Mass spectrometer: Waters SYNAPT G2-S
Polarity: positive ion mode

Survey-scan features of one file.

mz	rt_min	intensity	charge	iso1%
550.628	11.29	6.1e4	1	40
663.453	11.47	9.8e3	1	46
521.381	11.66	3.7e4	1	27
537.355	11.67	8.5e4	1	26
516.426	11.67	2.3e4	1	37
355.285	11.67	1.5e4	1	20
792.589	13.02	3.3e4	1	49
565.386	13.03	1.4e4	1	31
549.412	13.03	8.8e3	1	30
214.918	13.10	3.4e4	-	-
230.890	13.10	1.2e4	-	-
139.988	13.10	9.1e3	-	-
982.225	13.15	9.7e3	-	-
984.753	13.17	3.6e4	1	15
985.328	13.17	2.4e4	-	-
982.112	13.17	2.3e4	-	-
933.160	13.17	2.1e4	-	-
982.375	13.17	2.1e4	-	-
984.695	13.17	1.9e4	-	-
985.433	13.17	1.7e4	-	-
936.467	13.17	1.5e4	-	-
1101.543	13.17	1.3e4	-	-
985.806	13.17	1.3e4	-	-
985.586	13.17	1.2e4	-	-
982.587	13.17	1.1e4	-	-
1100.662	13.17	1.0e4	1	72
985.858	13.17	1.0e4	-	-
1040.348	13.17	9.8e3	-	-
1101.425	13.17	9.8e3	-	-
1036.736	13.17	9.6e3	-	-
1170.267	13.17	9.5e3	-	-
985.489	13.17	9.1e3	-	-
1097.781	13.17	8.7e3	-	-
1097.602	13.17	8.6e3	-	-
1166.201	13.17	8.5e3	-	-
1040.165	13.20	5.0e4	-	-
1039.507	13.20	2.7e4	1	21
933.464	13.20	2.5e4	-	-
1101.368	13.20	2.2e4	-	-
933.261	13.20	2.1e4	-	-
1101.017	13.20	2.0e4	1	11
933.317	13.20	1.9e4	-	-
1101.773	13.20	1.8e4	-	-
1097.431	13.20	1.8e4	-	-
1101.484	13.20	1.6e4	-	-
1100.778	13.20	1.6e4	-	-
1036.795	13.20	1.3e4	-	-
1101.839	13.20	1.2e4	-	-
1050.515	13.20	1.1e4	-	-
1101.185	13.20	1.1e4	-	-
1039.397	13.20	8.8e3	-	-
1036.683	13.23	3.6e4	-	-
1036.848	13.23	2.4e4	-	-
1039.454	13.23	2.3e4	2	64
1039.565	13.23	1.7e4	-	-
1038.748	13.23	1.4e4	-	-
985.697	13.27	1.8e4	-	-
935.457	13.27	8.8e3	-	-
